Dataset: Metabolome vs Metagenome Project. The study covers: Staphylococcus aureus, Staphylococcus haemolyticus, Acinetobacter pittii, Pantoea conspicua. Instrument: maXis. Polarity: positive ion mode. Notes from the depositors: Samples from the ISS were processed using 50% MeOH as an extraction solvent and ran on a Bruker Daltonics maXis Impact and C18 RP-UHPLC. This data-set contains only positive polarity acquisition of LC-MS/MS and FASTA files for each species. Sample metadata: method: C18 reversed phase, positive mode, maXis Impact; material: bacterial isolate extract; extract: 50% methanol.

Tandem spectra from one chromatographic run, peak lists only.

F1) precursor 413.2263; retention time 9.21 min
84.0735 14
110.0568 13
129.0957 12
170.9868 14
188.9972 29
207.0851 12
266.0550 23
299.2271 70
301.1126 69
302.1131 22
357.1514 13
410.4339 36
411.2614 13
413.2253 100

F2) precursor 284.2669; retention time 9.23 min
80.9391 9
84.0721 10
95.0745 19
102.0799 10
103.0644 10
112.9112 10
135.1029 12
147.0641 9
184.0632 11
196.1932 10
240.2118 9
253.2530 9
266.2538 13
284.2668 100

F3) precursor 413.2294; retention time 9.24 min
81.0620 15
90.9649 13
91.0445 12
95.0762 12
119.0761 13
129.0903 12
170.9906 21
188.9970 47
299.2330 41
301.1143 73
314.2392 13
410.4313 36
411.4381 34
413.2296 100

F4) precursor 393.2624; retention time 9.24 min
92.8899 7
121.0147 5
149.0109 100
150.0143 14
184.8815 6
220.9772 8
255.0931 6
279.1205 9
349.2023 6
363.1371 5
379.2780 7
391.2465 6
391.2724 5
393.2596 30

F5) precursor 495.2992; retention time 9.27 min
136.0675 7
154.0002 7
187.0356 8
205.1190 8
225.1121 7
234.9314 7
292.2675 7
298.9940 7
328.2268 11
386.3224 7
435.2958 7
493.2137 10
493.3621 7
495.2982 100

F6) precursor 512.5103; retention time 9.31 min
79.0615 11
120.9389 12
150.0901 14
155.1194 13
228.2357 16
246.1068 10
256.2669 100
257.2688 13
257.3002 12
274.2858 26
283.2655 84
285.2721 10
311.3000 16
512.5068 92

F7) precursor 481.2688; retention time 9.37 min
109.1177 11
132.0612 14
147.0359 11
147.0841 11
157.0452 10
162.9947 12
177.0513 13
184.8811 19
212.2406 10
226.0256 9
233.0762 10
263.1668 10
466.9541 11
481.2704 100

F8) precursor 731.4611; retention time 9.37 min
175.1264 5
194.9982 100
196.0004 6
233.1660 4
401.1904 4
409.2515 7
449.0234 4
467.2850 6
535.4526 4
537.4715 14
538.4783 6
559.4594 6
612.3607 4
731.4635 19

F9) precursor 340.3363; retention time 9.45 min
79.0501 11
88.0692 10
98.1000 8
109.0680 8
125.0897 7
140.0598 7
156.1241 6
199.2158 8
203.0527 6
261.1776 7
284.2727 7
296.1392 7
296.2700 10
340.3360 100

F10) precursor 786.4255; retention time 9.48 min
102.0520 13
124.0612 12
146.0713 19
160.0879 14
168.0871 13
173.0767 14
190.0918 13
215.1162 13
479.5775 12
512.6057 17
621.3347 15
638.6567 11
670.8698 15
786.4272 100

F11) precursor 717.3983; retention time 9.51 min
81.0621 2
176.9767 4
194.9847 100
196.9915 4
207.1852 3
401.1689 3
523.4200 14
524.4218 5
525.4293 3
545.3986 4
546.4029 2
583.3351 2
671.3820 3
717.3953 16

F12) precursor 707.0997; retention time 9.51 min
81.0607 10
133.0750 16
194.9853 13
299.0380 12
356.0387 12
357.0409 26
361.9875 21
389.2125 12
431.0540 11
455.3531 11
523.4293 19
537.4348 19
583.8430 12
707.0991 100

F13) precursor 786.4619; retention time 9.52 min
99.0717 15
124.0665 22
133.0750 11
146.0821 13
186.1053 20
331.1813 12
371.2076 12
438.2480 13
496.7821 16
525.2910 11
583.8422 12
612.8646 11
641.3652 14
786.4589 100

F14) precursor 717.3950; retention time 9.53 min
117.0822 3
175.1126 3
176.9744 5
190.0983 3
194.9837 100
195.9855 6
225.1986 2
401.1628 3
467.2630 3
523.4211 12
524.4274 7
545.3972 5
696.3810 3
717.3922 16

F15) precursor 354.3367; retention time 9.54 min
86.0514 6
88.0694 6
95.0800 6
126.0451 5
144.1277 6
184.8698 5
230.1156 14
284.2682 57
285.1250 6
285.2692 7
308.1273 5
311.1882 5
322.0536 6
354.3366 100

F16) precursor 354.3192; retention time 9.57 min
126.0366 11
147.0660 13
153.1395 11
164.0345 11
187.1189 10
189.1009 12
230.1063 15
238.1917 10
256.1010 11
284.2535 79
309.1843 10
312.1273 12
352.3005 10
354.3189 100

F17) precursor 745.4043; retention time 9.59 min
102.0567 6
108.0702 7
133.0670 6
144.0594 8
186.1003 10
194.9783 100
195.9843 6
380.1984 8
409.2152 6
467.7491 8
551.4305 8
552.4371 7
743.6487 8
745.4023 13

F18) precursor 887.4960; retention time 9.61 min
99.0729 6
194.9908 13
195.7920 6
302.6815 6
438.8697 6
574.3529 6
619.3689 7
645.2920 14
647.3160 6
717.3964 5
718.4141 6
765.4308 6
835.4614 6
887.4968 100

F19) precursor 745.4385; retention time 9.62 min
108.0761 11
117.0789 13
175.1237 10
176.9790 13
194.9866 100
447.2457 13
496.2735 12
496.7919 13
551.4533 23
555.3293 12
711.1838 10
742.9273 12
743.4401 10
745.4340 24

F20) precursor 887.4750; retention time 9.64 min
145.0374 5
172.8277 6
194.9849 6
239.2121 5
286.8274 6
299.2166 8
343.6782 5
366.1674 5
463.2253 5
612.3306 6
645.2799 7
646.2912 7
868.9297 5
887.4741 100

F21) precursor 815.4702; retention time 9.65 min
97.0510 6
117.0776 13
146.0789 6
168.0874 7
175.1142 9
215.1189 6
313.1679 7
389.2112 7
408.2256 6
438.2327 8
447.2433 6
665.3606 7
699.9005 7
815.4685 100

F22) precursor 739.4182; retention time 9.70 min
153.0958 18
186.1176 17
198.9667 86
215.1408 15
216.9762 17
313.1824 14
409.2528 35
438.2581 13
475.2189 15
581.3513 15
621.3933 13
670.4252 14
699.4584 17
739.4161 100

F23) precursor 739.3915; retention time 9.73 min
109.0642 17
117.0809 16
175.1189 24
177.1013 17
198.9592 99
201.1178 15
287.1772 18
379.2057 18
381.2097 15
409.2298 16
467.2747 23
525.3066 22
736.1816 24
739.3903 100

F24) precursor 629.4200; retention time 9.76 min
102.0561 10
124.0645 10
146.0781 11
173.0805 11
210.0923 10
229.1235 12
271.1414 11
380.7037 15
415.9104 11
438.2349 11
438.7448 14
554.8132 11
621.3519 14
629.4224 100

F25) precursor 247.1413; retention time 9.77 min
107.0511 21
110.0687 12
124.0732 100
148.0692 18
149.0806 11
152.0442 11
162.0219 10
162.8935 10
165.0959 15
189.0990 11
203.1071 10
228.2132 18
245.1372 12
245.1621 10

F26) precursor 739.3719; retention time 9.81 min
117.0780 32
146.0859 14
186.1066 17
198.9542 100
211.1211 20
339.1578 15
409.2216 16
447.2540 15
466.2564 13
496.2735 24
512.9695 16
551.4377 13
554.3056 17
739.3707 87

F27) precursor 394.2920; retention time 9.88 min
81.0590 1
134.0775 31
135.0793 6
159.9326 1
170.0683 1
206.0856 1
282.1844 1
322.2090 4
323.2156 3
324.2185 1
379.2574 2
387.8203 1
392.1698 1
394.2916 100

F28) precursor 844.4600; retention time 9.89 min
325.1768 19
438.2293 22
467.2401 21
495.5155 14
561.9598 18
583.3119 14
612.3251 15
692.3880 14
841.4414 16
841.7859 48
842.1295 29
842.4594 14
842.7852 17
844.4615 100

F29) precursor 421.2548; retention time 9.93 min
90.9668 11
134.0375 10
135.0982 12
149.0054 18
178.9739 10
213.1285 11
216.8885 11
296.1497 12
309.1468 21
365.1965 50
366.1984 17
419.2256 14
419.2621 13
421.2545 100

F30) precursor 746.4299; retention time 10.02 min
80.9373 8
81.0625 9
117.0783 15
175.1220 16
177.0964 10
194.9844 100
233.1516 10
389.2194 8
496.2852 11
551.4492 20
554.8182 8
573.4344 9
742.9530 17
746.4235 15

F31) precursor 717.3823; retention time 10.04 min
85.0882 8
89.0504 5
123.1023 5
176.9752 6
194.9796 100
195.9846 6
371.1968 5
409.2178 5
409.7148 6
434.2360 7
523.4141 13
545.3756 7
574.3245 6
717.3806 13

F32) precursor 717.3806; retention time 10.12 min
102.0535 6
194.9774 100
196.9759 5
255.1214 7
380.1902 6
385.1250 5
409.2162 8
487.2687 6
489.5970 6
523.4019 21
524.4213 6
577.2984 6
699.3835 7
717.3809 20

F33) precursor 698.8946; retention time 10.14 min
102.0567 23
108.0703 39
124.0667 32
146.0742 30
175.1113 25
177.0968 33
389.2037 24
408.2195 26
438.2299 24
525.8015 28
641.3719 22
670.3551 26
670.3823 22
698.8917 100

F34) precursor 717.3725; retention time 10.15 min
87.0474 4
133.0680 4
175.1128 5
194.9776 100
195.9790 8
233.1487 7
467.7408 5
508.5872 5
523.4009 21
524.4073 8
583.3196 5
655.3273 5
699.8727 5
717.3708 13

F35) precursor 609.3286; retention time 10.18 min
99.0640 11
124.0646 10
158.9471 9
186.1035 10
220.9879 11
309.2449 10
331.1635 9
380.1880 9
409.2173 11
441.2040 10
447.2327 22
541.1803 10
607.2484 9
609.3304 100

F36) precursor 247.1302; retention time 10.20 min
80.0450 13
83.0499 10
107.0424 9
120.0627 10
124.0690 100
125.0703 16
148.0635 24
150.0803 10
154.0528 9
161.0646 9
162.0708 10
165.0854 11
177.0878 9
189.0811 9

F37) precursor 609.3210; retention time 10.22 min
115.0595 9
117.0715 9
149.0301 13
306.7604 9
331.1820 9
333.1552 9
352.1732 9
389.2097 10
427.0834 8
447.2244 11
545.2699 9
554.2823 9
607.0607 10
609.3193 100

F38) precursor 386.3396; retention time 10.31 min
95.0636 7
107.0859 7
111.0742 7
121.1001 7
122.1107 7
175.0472 7
181.0043 7
212.1952 6
227.1368 6
238.1548 6
271.0631 6
272.2066 7
384.2626 6
386.3376 100

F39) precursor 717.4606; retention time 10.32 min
157.1023 21
175.1329 18
195.0030 100
242.8965 14
313.1904 14
371.2377 14
374.7246 16
389.2567 16
403.2509 16
505.3347 15
523.4619 23
524.4776 29
692.4693 15
717.4582 23

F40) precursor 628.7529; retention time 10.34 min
209.1307 17
211.1392 18
231.0872 16
233.1696 23
371.2418 20
389.2400 16
403.7453 17
409.2548 18
455.9657 20
505.3351 25
614.6702 17
621.4196 18
625.3799 17
628.7529 100

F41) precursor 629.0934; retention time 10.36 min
117.1054 10
186.1316 8
202.1127 8
245.1072 10
296.1144 10
409.2715 9
438.8005 9
447.2995 9
553.3700 10
554.3711 9
563.3675 9
621.4072 13
627.3356 10
629.0928 100

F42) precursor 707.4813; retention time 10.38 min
186.1214 32
313.1946 41
375.1178 27
392.2382 31
429.2740 27
460.2950 53
467.3313 27
468.2910 33
505.3292 33
525.3488 38
611.4054 28
699.4763 30
705.0577 27
707.4792 100

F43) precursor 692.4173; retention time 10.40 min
117.0833 29
146.0824 30
255.1427 28
313.1738 43
351.2116 31
415.9130 28
438.7755 27
447.2692 25
464.2605 37
563.3622 26
583.8546 33
641.4004 38
641.8783 27
692.4240 100

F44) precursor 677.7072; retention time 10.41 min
80.0416 17
117.0742 31
146.0751 48
168.1039 18
177.0894 30
244.1337 19
351.1765 24
358.1528 18
389.2002 21
447.2304 19
597.3383 18
622.3658 19
674.8738 23
677.7017 100

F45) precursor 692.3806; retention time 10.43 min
102.0521 18
133.0713 24
157.0903 18
165.0586 18
313.0875 18
387.1808 19
460.4278 19
480.7846 19
496.2701 22
505.2657 18
564.6296 19
671.0475 19
689.9637 19
692.3746 100

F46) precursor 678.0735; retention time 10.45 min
89.0519 33
102.0616 37
124.0666 47
146.0839 49
147.0993 36
168.0890 32
186.1054 49
268.8077 33
409.2295 59
438.2586 32
488.2980 32
496.2981 44
675.4152 32
678.0685 100

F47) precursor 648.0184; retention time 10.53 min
97.0523 10
117.0711 9
175.1055 13
351.1753 13
380.2047 14
389.1875 15
445.1997 11
467.7544 10
496.2569 18
525.2819 14
554.7972 12
619.2989 10
646.4889 9
648.0158 100

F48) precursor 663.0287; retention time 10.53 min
101.0604 12
103.0606 14
124.0691 14
158.9362 13
219.1361 13
379.6804 13
424.8697 13
460.7432 14
514.1059 14
641.3766 12
659.3829 13
660.3813 21
661.3741 16
663.0282 100

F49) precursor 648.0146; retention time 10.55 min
79.0495 10
115.0587 11
166.0592 9
175.1083 12
438.2164 9
438.7304 14
467.7618 9
496.2563 12
554.2921 10
554.7869 13
583.3044 10
612.3345 15
642.3672 10
648.0191 100

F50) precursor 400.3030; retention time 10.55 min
95.0339 7
107.0741 8
181.0585 8
255.0175 8
262.0843 8
300.0950 9
310.1432 7
355.1528 10
356.1462 8
380.2773 14
384.2856 10
396.8102 8
398.3782 8
400.3019 100

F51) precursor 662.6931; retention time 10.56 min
116.0737 12
166.0720 16
168.0864 13
175.0951 12
409.7393 15
419.2066 13
517.7709 12
549.2830 14
555.3139 14
612.3104 17
659.3754 21
660.1928 16
660.3788 41
662.6929 100

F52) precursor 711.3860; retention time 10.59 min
133.0703 20
209.1138 18
313.1539 20
389.2002 17
391.1465 16
402.2197 17
446.2424 18
447.2295 20
525.2819 21
539.5552 17
641.3518 21
709.4009 52
709.6486 37
711.3844 100

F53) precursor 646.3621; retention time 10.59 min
186.0904 42
215.1227 53
314.1519 43
342.1846 45
351.6895 65
380.1969 55
389.2057 54
438.2308 100
483.7627 37
516.2784 41
525.2833 34
554.3066 41
583.3134 45
621.3354 40

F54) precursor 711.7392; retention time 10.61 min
117.0753 19
175.1132 18
322.1801 21
389.2033 25
417.2295 22
438.2432 27
446.7324 19
505.2851 22
525.2978 18
577.7996 18
709.4040 26
709.9160 17
710.1916 20
711.7382 100

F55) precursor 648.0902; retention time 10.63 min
186.1218 9
373.2219 6
380.2328 8
409.2518 19
449.2867 8
487.3161 7
564.3676 7
576.7408 7
583.3889 7
612.3965 10
621.3907 6
643.8732 6
646.1552 10
648.0917 100

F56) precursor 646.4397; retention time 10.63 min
186.1225 62
274.1744 44
331.2005 50
351.2224 61
389.2394 100
409.2578 92
438.2759 61
447.2862 47
466.2993 45
467.3003 65
524.3380 56
525.8467 83
554.3713 95
583.3969 71

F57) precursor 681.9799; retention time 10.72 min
117.0652 19
183.0741 16
186.0804 18
233.1233 13
371.1526 16
380.1635 15
409.1813 27
422.1506 15
438.1931 17
525.2432 16
563.2617 16
583.2649 15
679.3117 25
681.9790 100

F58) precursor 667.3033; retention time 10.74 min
117.0618 13
215.0992 13
233.1156 15
243.1235 12
389.1634 17
445.1700 14
467.2624 13
468.2020 17
505.2231 19
545.7443 16
554.2497 17
563.2566 12
612.7674 14
667.2993 100

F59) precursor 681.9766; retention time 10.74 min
102.0431 16
117.0642 12
140.0343 11
186.0833 14
380.1555 16
438.1888 28
438.6849 12
473.8853 10
505.2231 15
511.9181 11
525.2313 11
606.7253 10
679.3019 12
681.9804 100

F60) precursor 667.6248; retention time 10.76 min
82.9240 7
115.0466 6
117.0589 14
389.1507 8
403.1547 9
430.3625 7
447.0649 6
447.1820 8
454.8526 6
467.1819 8
474.2068 9
583.2507 8
665.1860 7
667.6247 100

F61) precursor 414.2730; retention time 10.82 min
101.0480 9
119.0566 8
140.0475 7
168.0308 8
172.0874 8
199.0660 8
244.1154 8
262.8983 7
280.9096 8
298.9605 8
299.1338 8
301.0434 7
409.0585 8
414.2744 100

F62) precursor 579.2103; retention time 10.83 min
141.0392 12
148.9585 15
155.0010 12
169.0423 16
221.0597 14
226.9529 11
233.0177 12
238.9751 13
350.0783 12
371.1687 11
382.0074 11
424.7766 13
509.1523 14
579.2131 100

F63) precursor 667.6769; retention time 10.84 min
87.0483 5
117.0717 9
154.0612 5
380.6800 6
389.1848 8
409.2000 9
438.2102 6
447.2228 6
487.2469 5
525.2651 9
554.7808 7
563.2913 5
641.8262 10
667.6793 100

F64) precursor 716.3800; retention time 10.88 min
168.0839 13
194.9768 46
254.1077 13
313.1612 13
429.2388 15
467.2390 13
496.7516 16
523.2345 12
651.3273 16
654.9966 12
667.6807 14
680.3653 13
713.3702 23
716.3781 100

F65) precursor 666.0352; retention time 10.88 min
186.0971 81
371.1818 71
389.1941 69
409.7048 80
429.2113 81
447.2221 60
496.2576 73
525.2858 70
564.2860 71
583.8010 77
612.3255 100
662.3019 58
663.5958 69
664.1049 78

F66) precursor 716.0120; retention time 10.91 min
194.9630 47
208.0752 34
361.1424 30
409.1876 38
438.2002 34
454.5358 39
640.3047 33
649.8109 53
667.3350 35
667.6628 33
682.8260 35
700.8580 34
713.8518 42
716.0092 100

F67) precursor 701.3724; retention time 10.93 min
124.0612 31
156.0766 32
186.0962 28
204.1026 26
267.1385 31
447.2115 40
473.5802 27
533.2506 28
587.7156 33
698.8654 26
699.3695 47
699.6326 40
699.8259 30
701.3726 100

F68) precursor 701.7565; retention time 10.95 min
143.0976 11
308.1809 11
345.1949 11
389.2234 11
393.2201 11
409.2341 15
451.7567 12
454.9502 10
461.2662 10
525.8326 12
612.3560 19
698.8725 11
698.9229 11
701.7578 100

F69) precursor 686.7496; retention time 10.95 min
102.0903 12
117.0834 16
351.7010 14
355.0440 12
389.2210 13
409.7288 20
429.2488 14
496.2941 21
525.3072 15
591.0869 14
622.3810 12
647.3041 13
672.7407 12
686.7473 100

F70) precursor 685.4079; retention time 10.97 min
87.0405 7
117.0876 13
255.1459 9
313.1829 10
387.2348 7
445.2523 8
447.2647 10
505.3247 7
583.8843 7
601.0319 8
603.3854 7
612.3740 8
683.4022 8
685.4044 100

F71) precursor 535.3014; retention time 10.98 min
113.1248 10
121.0547 10
162.9975 10
164.1111 8
191.0237 9
310.2783 9
328.9015 10
343.2297 9
355.1834 9
375.3593 14
423.2886 9
516.5055 10
533.3208 11
535.2996 100

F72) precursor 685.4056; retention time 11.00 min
215.1373 8
331.1977 7
343.2000 7
371.2261 8
380.2290 9
390.2307 7
409.2515 8
438.2708 8
505.3098 7
554.3557 9
612.9168 7
670.4247 10
683.4264 7
685.4075 100

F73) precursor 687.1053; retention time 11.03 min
118.0961 5
267.1639 4
313.6839 5
351.2046 5
371.2249 4
371.7284 5
409.2512 4
438.2678 8
467.2860 5
554.8599 5
563.3834 5
621.3889 5
685.4040 14
687.1053 100

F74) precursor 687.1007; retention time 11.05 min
175.1236 5
186.1114 7
228.7997 8
342.1982 5
380.2284 10
409.2473 6
438.2682 6
447.2779 6
467.7793 6
496.8058 5
525.8321 8
563.3494 5
685.3990 17
687.1016 100

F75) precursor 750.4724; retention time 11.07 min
186.1181 15
195.1046 16
215.1420 17
244.1433 15
286.1616 15
305.8658 15
467.7780 26
621.3696 19
696.0824 15
726.1856 15
733.1932 15
747.4685 16
748.0757 20
750.4683 100

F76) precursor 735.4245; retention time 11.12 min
143.0748 14
438.2924 13
453.2456 12
505.2777 13
525.2798 12
569.3052 12
611.3413 17
613.3364 18
686.7256 12
687.0522 20
699.8968 14
733.0569 12
733.4606 12
735.4214 100

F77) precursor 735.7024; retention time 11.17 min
220.9573 15
294.9885 16
345.1526 15
371.1689 17
373.1691 17
389.1804 17
402.2083 17
415.8662 14
432.2014 16
438.7032 23
493.9081 17
687.0146 32
687.3539 16
735.7050 100

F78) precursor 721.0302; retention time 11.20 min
108.0697 12
117.0713 13
157.0738 15
429.2079 14
435.1975 16
440.5340 11
450.2284 12
466.2075 11
496.7319 11
525.2670 15
570.6142 12
612.3026 13
621.3016 11
721.0294 100

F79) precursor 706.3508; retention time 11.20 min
233.1320 15
247.7900 21
302.1559 17
351.1548 19
377.1722 15
380.1753 19
380.6783 15
381.1762 19
400.1868 17
409.1945 17
670.3251 18
686.6982 15
703.3486 18
706.3528 100

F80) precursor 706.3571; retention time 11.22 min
109.0535 10
313.1430 11
380.1833 15
416.1931 13
438.2014 14
541.6011 11
564.2759 11
589.6204 10
612.2940 12
641.8198 14
703.0977 12
703.5922 16
703.8289 21
706.3552 100

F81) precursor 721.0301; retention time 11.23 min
172.0769 15
175.0995 13
194.9704 20
199.0584 16
255.1067 13
335.1511 12
380.1766 18
496.2499 13
525.2520 16
641.3190 14
703.3423 14
705.8908 12
718.9647 19
721.0212 100

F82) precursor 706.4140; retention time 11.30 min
389.2092 5
390.2141 4
409.2190 8
438.2449 5
438.2588 6
504.5171 5
621.3666 4
703.1796 5
703.3865 5
703.6418 8
703.8979 7
704.1521 4
704.3911 5
706.4163 100

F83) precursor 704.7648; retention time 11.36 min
117.0821 38
186.1066 40
389.2096 48
409.2316 37
409.7373 40
438.7543 33
467.2733 37
496.2807 41
554.3321 45
612.8665 35
701.1868 43
701.3106 33
702.4085 52
702.6625 100

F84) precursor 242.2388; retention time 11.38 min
100.0921 21
101.1110 11
128.1232 10
130.1328 11
134.0491 13
142.1313 100
162.0688 18
171.0571 11
183.0475 10
184.1701 14
185.1701 10
186.1861 34
212.8468 11
242.2399 46

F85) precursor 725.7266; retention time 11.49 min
117.0766 28
228.7897 11
291.1931 9
371.1908 16
380.1884 19
438.2280 9
439.2161 17
496.7560 19
679.3632 14
693.2283 10
706.1682 10
706.8444 10
723.8677 18
725.7235 100

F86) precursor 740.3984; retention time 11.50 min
87.0297 11
186.0980 13
198.9453 18
228.7867 12
342.1811 11
409.1989 14
421.1985 12
467.2493 14
524.2738 12
525.7723 12
567.3002 13
612.2789 13
710.3632 13
740.3938 100

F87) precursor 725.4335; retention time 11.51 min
124.0737 8
157.1132 14
233.1518 10
315.1629 10
322.1747 10
389.2159 10
438.7391 11
496.7957 9
554.3239 19
554.8309 12
583.3301 13
588.3323 8
723.2087 9
725.4383 100

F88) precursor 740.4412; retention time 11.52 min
117.0807 11
431.2310 12
438.2480 15
473.9486 11
482.2766 11
487.2729 10
496.2791 10
525.3141 15
605.3730 11
649.3641 12
712.8060 13
736.6802 15
738.6217 10
740.4413 100

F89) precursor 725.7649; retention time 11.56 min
117.0765 5
124.0767 4
380.2139 5
409.2267 5
438.2465 8
447.2517 5
467.2624 7
467.7746 8
496.2825 5
524.2924 6
525.2994 5
679.4038 5
724.1871 6
725.7612 100

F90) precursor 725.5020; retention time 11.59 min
176.1406 6
313.1981 5
351.2345 5
389.2566 4
409.2701 8
467.3203 9
467.8179 9
496.3436 5
526.8907 5
554.3732 5
563.3605 5
612.4148 8
621.4208 4
725.5067 100

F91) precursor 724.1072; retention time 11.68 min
175.1152 73
244.1384 100
342.1887 52
351.6924 51
380.7134 50
447.2526 97
505.2988 46
525.3035 41
563.3236 39
702.9432 43
707.9061 45
721.7935 40
722.0111 39
722.1641 37
